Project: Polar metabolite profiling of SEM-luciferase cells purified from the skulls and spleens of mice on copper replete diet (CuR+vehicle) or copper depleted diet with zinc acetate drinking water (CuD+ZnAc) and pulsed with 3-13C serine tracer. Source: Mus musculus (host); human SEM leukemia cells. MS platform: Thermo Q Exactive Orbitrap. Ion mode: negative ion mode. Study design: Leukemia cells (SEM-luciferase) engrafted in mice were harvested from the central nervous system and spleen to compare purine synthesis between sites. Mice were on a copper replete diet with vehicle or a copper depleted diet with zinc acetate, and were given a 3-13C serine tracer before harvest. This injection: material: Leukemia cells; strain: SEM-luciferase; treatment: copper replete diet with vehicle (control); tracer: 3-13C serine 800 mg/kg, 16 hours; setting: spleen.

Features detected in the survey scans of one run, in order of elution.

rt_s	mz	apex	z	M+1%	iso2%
614	380.066	2.7e5	-	-	-
614	319.032	2.2e5	-	-	-
614	111.995	2.1e5	-	-	-
614	241.036	1.9e5	-	-	-
614	265.021	1.9e5	-	-	-
614	154.050	1.7e5	-	-	-
614	180.031	1.6e5	-	-	-
614	191.057	1.6e5	-	-	-
614	629.138	1.4e5	-	-	-
614	95.014	1.3e5	-	-	-
614	96.985	1.1e5	-	-	-
615	568.984	6.9e5	1	26	-
615	263.041	3.8e5	-	-	-
615	198.005	3.8e5	-	-	-
615	461.059	3.5e5	-	-	-
615	332.063	2.3e5	-	-	-
615	467.086	1.6e5	-	-	-
615	236.106	1.3e5	-	-	-
615	410.103	9.8e4	-	-	-
617	249.062	5.4e5	-	-	-
617	257.031	4.2e5	-	-	-
617	195.030	3.4e5	-	-	-
617	405.013	2.6e5	-	-	-
617	381.032	2.5e5	-	-	-
617	171.140	2.2e5	-	-	-
617	168.991	2.1e5	-	-	-
617	154.994	1.7e5	-	-	-
618	157.015	9.0e5	-	-	-
618	197.997	7.8e5	-	-	-
618	389.018	7.8e5	-	-	-
618	392.037	5.9e5	-	-	-
618	136.004	1.7e5	-	-	-
618	210.034	1.4e5	-	-	-
619	349.023	1.1e6	-	-	-
619	393.013	1.0e6	-	-	-
619	247.047	4.7e5	-	-	-
619	424.043	4.0e5	-	-	-
619	197.974	3.5e5	-	-	-
619	480.983	3.4e5	-	-	-
619	399.043	2.3e5	-	-	-
619	348.027	2.3e5	-	-	-
619	417.069	1.6e5	-	-	-
619	218.039	1.5e5	-	-	-
619	241.218	1.4e5	-	-	-
620	135.024	9.6e5	-	-	-
620	408.032	7.3e5	-	-	-
620	197.999	3.3e5	-	-	-
620	310.989	3.1e5	-	-	-
620	156.031	2.7e5	-	-	-
620	148.994	1.5e5	-	-	-
620	205.000	1.2e5	-	-	-
621	477.071	4.1e5	-	-	-
621	210.983	2.3e5	-	-	-
621	348.957	2.1e5	-	-	-
621	101.061	2.1e5	-	-	-
621	180.031	1.5e5	-	-	-
621	291.027	1.2e5	-	-	-
622	217.036	1.6e6	-	-	-
622	88.988	1.4e6	-	-	-
622	602.989	8.7e5	-	-	-
622	326.975	5.3e5	-	-	-
622	426.033	4.2e5	-	-	-
622	392.017	3.9e5	-	-	-
622	80.012	3.5e5	-	-	-
622	426.043	2.6e5	-	-	-
622	243.063	2.3e5	-	-	-
622	116.960	1.9e5	-	-	-
622	335.044	1.6e5	-	-	-
624	228.997	2.6e6	1	9	-
624	135.035	1.3e6	1	17	-
624	307.049	1.0e6	-	-	-
624	459.002	8.6e5	1	20	-
624	135.023	5.4e5	-	-	-
624	135.072	3.8e5	-	-	-
624	483.045	3.5e5	-	-	-
624	533.207	3.0e5	-	-	-
624	381.050	2.7e5	-	-	-
624	556.980	2.4e5	-	-	-
624	409.033	1.8e5	-	-	-
624	185.082	1.3e5	-	-	-
625	437.020	2.9e6	1	15	-
625	157.012	2.1e6	-	-	-
625	456.994	8.7e5	1	18	-
625	422.994	6.7e5	-	-	-
625	396.972	3.7e5	-	-	-
625	452.994	2.5e5	-	-	-
625	261.026	1.6e5	-	-	-
625	194.047	1.5e5	-	-	-
625	123.015	1.5e5	-	-	-
626	415.038	2.1e6	1	12	-
626	195.051	4.3e5	-	-	-
626	89.006	3.1e5	-	-	-
626	260.993	2.2e5	-	-	-
626	239.004	2.0e5	-	-	-
626	93.035	1.9e5	-	-	-
626	105.758	1.8e5	-	-	-
626	196.062	1.8e5	-	-	-
626	151.041	1.5e5	-	-	-
627	351.039	1.8e6	1	15	-
627	350.043	5.0e5	-	-	-
